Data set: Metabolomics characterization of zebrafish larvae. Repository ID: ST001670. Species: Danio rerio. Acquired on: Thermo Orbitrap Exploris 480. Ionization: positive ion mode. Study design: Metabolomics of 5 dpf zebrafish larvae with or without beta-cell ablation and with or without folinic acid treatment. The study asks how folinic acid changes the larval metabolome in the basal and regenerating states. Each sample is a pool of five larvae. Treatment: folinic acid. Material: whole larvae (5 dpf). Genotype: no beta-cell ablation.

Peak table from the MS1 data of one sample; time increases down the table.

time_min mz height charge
5.34 137.054 1.2e5 -
5.35 237.075 4.1e5 -
5.35 182.048 1.6e5 -
5.36 858.596 2.1e5 -
5.36 672.409 2.0e5 -
5.36 735.602 9.1e4 -
5.37 82.053 5.6e5 -
5.37 263.142 3.0e5 -
5.37 78.287 1.2e5 -
5.38 334.055 1.1e5 -
5.38 750.504 7.8e4 -
5.39 146.058 7.7e4 -
5.40 82.048 1.0e5 -
5.42 650.396 2.8e5 1
5.43 716.523 1.4e5 -
5.43 374.132 1.2e5 -
5.43 89.842 8.2e4 -
5.44 137.049 3.2e5 -
5.44 780.629 2.6e5 -
5.44 236.090 2.0e5 -
5.44 184.073 1.5e5 -
5.44 806.647 1.4e5 -
5.44 238.064 1.0e5 -
5.45 84.062 7.8e4 -
5.45 238.128 7.8e4 -
5.46 79.029 1.3e5 -
5.46 198.155 1.2e5 -
5.46 372.117 9.4e4 -
5.47 260.161 1.1e5 -
5.47 752.558 7.8e4 -
5.48 857.589 5.9e5 -
5.48 261.079 4.0e5 -
5.48 802.535 2.5e5 -
5.48 238.068 2.1e5 -
5.48 78.287 1.5e5 -
5.48 534.188 1.1e5 -
5.48 89.842 1.0e5 -
5.48 195.075 9.6e4 -
5.48 241.084 9.5e4 -
5.48 300.095 8.8e4 -
5.49 86.840 7.2e5 -
5.49 739.511 4.8e5 -
5.49 476.183 4.3e5 -
5.49 78.176 3.6e5 -
5.49 86.727 3.0e5 -
5.49 193.091 2.2e5 -
5.49 236.062 2.1e5 -
5.49 555.167 1.3e5 -
5.49 92.286 1.2e5 -
5.49 815.541 1.0e5 -
5.49 195.141 9.2e4 -
5.49 776.520 7.8e4 -
5.49 693.527 7.6e4 -
5.51 238.073 3.6e5 -
5.51 769.557 1.2e5 -
5.53 533.185 3.2e5 -
5.53 694.422 2.1e5 -
5.54 288.142 1.6e5 -
5.54 676.499 9.2e4 -
5.54 283.151 8.2e4 -
5.55 276.050 3.7e5 -
5.55 497.162 3.1e5 -
5.55 716.435 1.8e5 -
5.55 351.152 1.3e5 -
5.55 166.068 9.1e4 -
5.55 277.104 8.6e4 -
5.57 188.092 2.1e5 -
5.57 781.463 1.4e5 -
5.57 82.048 1.3e5 -
5.57 781.651 1.2e5 -
5.57 797.587 7.9e4 -
5.57 221.080 7.6e4 -
5.58 238.114 3.7e5 -
5.58 672.910 1.7e5 -
5.58 237.123 1.2e5 -
5.58 218.067 1.1e5 -
5.61 82.053 4.7e5 -
5.61 780.648 2.8e5 -
5.61 796.581 1.9e5 -
5.61 257.113 1.8e5 -
5.61 694.924 1.6e5 -
5.61 89.842 1.2e5 -
5.61 780.433 1.1e5 -
5.61 258.059 1.1e5 -
5.61 260.085 8.2e4 -
5.62 662.485 8.3e4 -
5.63 273.121 1.8e5 -
5.63 241.101 1.2e5 -
5.63 505.174 9.9e4 -
5.63 852.554 7.8e4 -
5.64 716.937 1.1e5 -
5.64 238.123 1.0e5 -
5.65 268.104 3.3e5 -
5.65 278.106 3.1e5 -
5.65 238.118 2.5e5 -
5.65 740.517 1.7e5 -
5.65 84.062 1.2e5 -
5.66 459.148 1.4e5 -
5.66 194.104 8.1e4 -
5.67 401.143 3.0e5 1
5.69 86.953 9.9e4 -
5.69 816.591 9.0e4 -
5.70 238.064 1.2e5 -
5.70 761.585 1.0e5 -
5.70 772.583 8.9e4 -
5.70 844.584 8.7e4 -
5.70 267.134 7.9e4 -
5.71 86.840 5.6e5 -
5.71 302.207 4.8e5 1
5.71 778.573 3.5e5 -
5.71 89.618 2.6e5 -
5.71 692.523 1.6e5 -
5.71 238.068 1.4e5 -
5.71 84.062 1.2e5 -
5.72 296.147 2.7e5 -
5.72 327.106 1.2e5 -
5.72 836.606 7.7e4 -
5.73 838.606 2.4e5 -
5.73 859.602 9.6e4 -
5.74 768.551 2.1e5 -
5.74 874.596 1.8e5 -
5.75 823.603 2.9e5 -
5.75 174.065 8.4e4 -
5.76 84.062 1.1e5 -
5.76 508.366 8.9e4 -
5.78 719.542 1.8e5 -
5.78 803.539 1.5e5 -
5.78 175.144 1.2e5 -
5.78 806.443 1.1e5 -
5.78 164.048 9.9e4 -
5.78 776.521 9.8e4 -
5.78 780.433 8.1e4 -
5.79 295.165 3.6e5 -
5.79 86.953 1.4e5 -
5.80 840.616 7.8e4 -
5.81 121.076 1.3e5 -
5.82 479.847 9.8e4 -
5.83 718.538 4.1e5 -
5.83 165.054 2.7e5 -
5.83 839.609 1.5e5 -
5.83 92.510 1.5e5 -
5.83 824.609 8.5e4 -
5.84 89.843 1.7e5 -
5.84 86.953 1.4e5 -
5.84 84.062 1.1e5 -
5.84 345.144 9.3e4 -
5.85 82.053 6.1e5 -
5.85 174.059 2.2e5 -
5.85 164.065 1.0e5 -
5.85 875.599 8.4e4 -
5.87 706.593 6.3e5 1
5.87 791.579 5.7e5 -
5.87 188.067 5.6e5 -
5.90 186.039 3.4e5 -
5.90 896.631 9.3e4 -
5.90 84.948 8.4e4 -
5.90 104.107 8.3e4 -
5.91 479.345 8.4e4 -
5.92 766.574 4.1e5 1
5.92 810.586 3.3e5 -
5.92 127.087 1.8e5 -
5.92 779.577 1.6e5 -
5.92 84.062 9.4e4 -
5.92 814.685 7.9e4 -
5.93 80.037 2.0e5 -
5.97 760.578 3.6e5 -
5.97 785.585 2.4e5 -
5.97 806.648 2.2e5 -
5.97 708.545 9.8e4 -
5.97 82.400 9.5e4 -
5.97 523.372 8.0e4 -
5.98 744.554 5.7e5 1
5.98 717.591 4.6e5 1
5.98 171.113 4.0e5 -
5.98 238.057 3.1e5 -
5.98 92.510 1.7e5 -
5.98 700.572 1.6e5 1
5.98 346.332 1.4e5 -
5.98 235.111 8.6e4 -
5.99 748.527 4.0e5 1
5.99 790.536 3.7e5 1
5.99 722.512 2.8e5 1
5.99 866.624 1.9e5 1
5.99 770.569 1.7e5 1
5.99 153.102 1.1e5 -
6.00 864.622 6.3e5 -
6.00 822.599 5.7e5 -
6.00 792.589 5.0e5 1
6.00 89.843 2.0e5 -
6.00 84.948 9.7e4 -
6.00 201.645 9.3e4 -
6.00 690.544 9.0e4 1
6.00 92.622 8.8e4 -
6.00 720.555 8.8e4 -
6.00 178.123 8.1e4 -
6.00 662.484 7.9e4 -
6.04 111.055 7.7e5 -
6.04 731.607 9.6e4 1
6.04 749.618 9.5e4 -
6.09 245.095 2.0e5 -
6.10 260.186 3.0e5 -
6.12 707.543 3.8e5 -
6.12 865.626 3.2e5 -
6.12 829.555 3.1e5 -
6.12 284.122 2.3e5 -
6.12 274.201 1.7e5 -
6.12 225.118 1.0e5 -
6.13 276.127 4.1e5 1
6.13 202.072 2.3e5 -
6.13 92.510 1.7e5 -
6.16 828.552 5.3e5 -
6.16 141.999 1.5e5 -
6.16 142.086 8.7e4 -
6.16 398.191 8.4e4 -
6.16 358.368 8.0e4 -
6.17 326.378 1.7e5 -
6.18 302.305 1.9e5 1
6.18 541.264 1.3e5 -
6.18 378.149 1.0e5 -
6.18 160.097 9.4e4 -
6.18 526.153 8.7e4 -
6.18 361.140 8.6e4 -
6.20 804.553 7.6e5 1
6.20 222.099 6.7e5 -
6.20 137.046 6.5e5 -
6.20 146.051 6.1e5 -
6.20 878.570 5.7e5 -
6.20 522.356 5.4e5 -
6.20 524.372 3.7e5 -
6.20 852.554 3.0e5 -
6.20 880.583 2.7e5 1
6.20 854.568 2.5e5 1
6.20 360.363 2.1e5 1
6.20 192.088 2.0e5 -
6.20 778.533 1.8e5 -
6.20 578.339 1.7e5 -
6.20 239.090 1.7e5 -
6.20 160.043 1.6e5 -
6.20 270.106 1.2e5 -
6.20 501.359 1.2e5 -
6.20 169.067 1.0e5 -
6.20 215.062 1.0e5 -
6.20 127.032 9.8e4 -
6.20 754.538 9.6e4 -
6.20 164.038 9.2e4 -
6.20 622.365 9.1e4 -
6.20 170.075 9.0e4 -
6.20 204.084 8.7e4 -
6.20 716.436 8.5e4 2
6.21 446.260 7.7e5 1
6.21 252.127 6.0e5 -
6.21 490.286 5.0e5 1
6.21 184.097 4.8e5 -
6.21 178.053 4.0e5 -
6.21 534.312 2.6e5 1
6.21 447.151 2.0e5 1
6.21 407.189 1.5e5 -
6.21 194.124 1.4e5 -
6.21 386.239 1.3e5 -
6.21 243.198 1.2e5 -
6.21 646.416 1.1e5 -
6.21 539.248 9.5e4 -
6.21 430.265 8.4e4 -
6.22 332.331 6.8e5 1
6.22 244.201 6.0e5 -
6.22 289.158 5.3e5 1
6.22 212.135 3.4e5 -
6.22 363.163 3.3e5 -
6.22 228.138 3.2e5 -
6.22 298.186 3.1e5 -
6.22 341.181 2.6e5 -
6.22 127.073 2.5e5 -
6.22 328.197 1.9e5 -
6.22 221.116 1.5e5 -
6.22 224.057 1.5e5 -
6.22 232.149 1.4e5 -
6.22 416.153 1.3e5 -
6.22 291.084 1.3e5 -
6.22 366.133 1.2e5 -
6.22 235.118 1.1e5 -
6.22 267.065 1.1e5 -
6.22 90.055 1.0e5 -
6.22 385.207 9.4e4 -
6.22 330.166 8.8e4 -
6.23 226.129 7.2e5 -
6.23 330.060 3.0e5 -
6.23 254.160 2.6e5 -
6.23 240.144 2.5e5 -
6.23 262.111 2.4e5 -
6.23 284.171 2.2e5 -
6.23 286.140 1.8e5 -
6.23 342.212 1.6e5 -
6.23 163.096 1.5e5 -
6.23 392.128 1.4e5 -
6.23 289.139 1.2e5 -
6.23 191.091 1.1e5 -
6.23 362.207 1.1e5 -
6.23 364.099 1.0e5 -
6.23 233.113 8.6e4 -
6.24 405.177 6.4e5 1
6.24 377.146 5.5e5 -
6.24 399.337 5.2e5 1
6.24 187.057 4.2e5 -
6.24 154.043 2.3e5 -
6.24 176.092 1.8e5 -
6.24 298.097 1.7e5 -
6.24 489.231 1.3e5 -
6.24 304.300 1.3e5 -
6.24 88.022 1.2e5 -
6.24 252.038 1.1e5 -
6.24 312.119 9.0e4 -
6.24 278.106 8.6e4 -
6.25 262.038 6.3e5 -
6.25 156.077 5.4e5 -
6.25 139.050 5.1e5 -
6.25 182.102 4.1e5 -
6.25 216.044 3.8e5 -
6.25 344.074 2.3e5 -
6.25 165.076 2.1e5 -
6.25 330.130 2.0e5 -
6.25 374.204 1.7e5 -
6.25 704.274 1.5e5 -
6.25 203.103 1.3e5 -
6.25 284.331 1.2e5 -
6.25 189.087 9.9e4 -
6.25 372.135 8.8e4 -
6.25 261.145 8.5e4 -
6.25 364.142 8.1e4 -
6.26 159.058 7.4e5 -
6.26 379.159 5.7e5 1
6.26 399.260 3.9e5 1
6.26 402.358 3.9e5 1
6.26 443.286 3.5e5 1
6.26 166.086 3.0e5 -
6.26 416.250 2.3e5 -
6.26 312.155 2.0e5 -
6.26 255.134 1.9e5 -
6.26 457.146 1.8e5 -
6.26 316.223 1.8e5 -
6.26 302.117 1.4e5 -
6.26 196.064 1.4e5 -
6.26 310.083 1.3e5 -
6.26 212.067 1.3e5 -
6.26 340.150 1.3e5 -
6.26 301.096 1.3e5 -
6.26 72.026 1.2e5 -
6.26 329.128 1.1e5 -
6.26 197.128 1.1e5 -
6.26 493.266 1.1e5 -
6.26 275.172 9.7e4 -
6.26 158.067 9.5e4 -
6.26 153.041 9.1e4 -
6.26 388.219 7.9e4 -
6.27 342.239 6.9e5 1
6.27 192.069 4.4e5 -
6.27 267.134 3.4e5 1
6.27 319.246 2.6e5 -
6.27 299.105 2.6e5 -
6.27 304.226 2.5e5 -
6.27 227.103 2.3e5 -
6.27 281.161 2.0e5 -
6.27 508.277 1.8e5 -
6.27 168.072 1.7e5 -
6.27 219.098 1.6e5 -
6.27 542.356 1.3e5 -
6.27 182.067 1.3e5 -
6.27 326.182 9.9e4 -
6.27 252.123 9.8e4 -
6.27 258.169 9.0e4 -
6.27 346.311 8.6e4 -
6.27 336.068 8.0e4 -
6.29 249.127 7.6e5 1
6.29 223.108 7.5e5 -
6.29 351.337 6.6e5 1
6.29 224.082 4.9e5 1
6.29 476.251 4.3e5 1
6.29 183.186 3.1e5 -
6.29 362.287 2.9e5 -
6.29 332.218 2.8e5 -
6.29 275.143 2.2e5 -
6.29 236.139 1.6e5 -
6.29 226.097 1.5e5 -
6.29 373.245 1.4e5 -
6.29 325.321 1.4e5 -
6.29 330.337 1.3e5 -
6.29 431.105 1.2e5 -
6.29 261.154 1.2e5 -
6.29 182.081 1.1e5 -
6.29 345.138 1.1e5 -
6.29 286.311 1.0e5 -
6.29 201.087 9.6e4 -
6.29 338.171 9.6e4 -
6.29 318.300 8.4e4 -
6.29 350.259 8.4e4 -
6.29 452.421 8.4e4 -
6.30 246.029 3.5e5 -
6.30 272.186 3.3e5 -
6.30 263.139 2.5e5 -
6.30 274.274 2.5e5 -
6.30 430.389 2.5e5 -
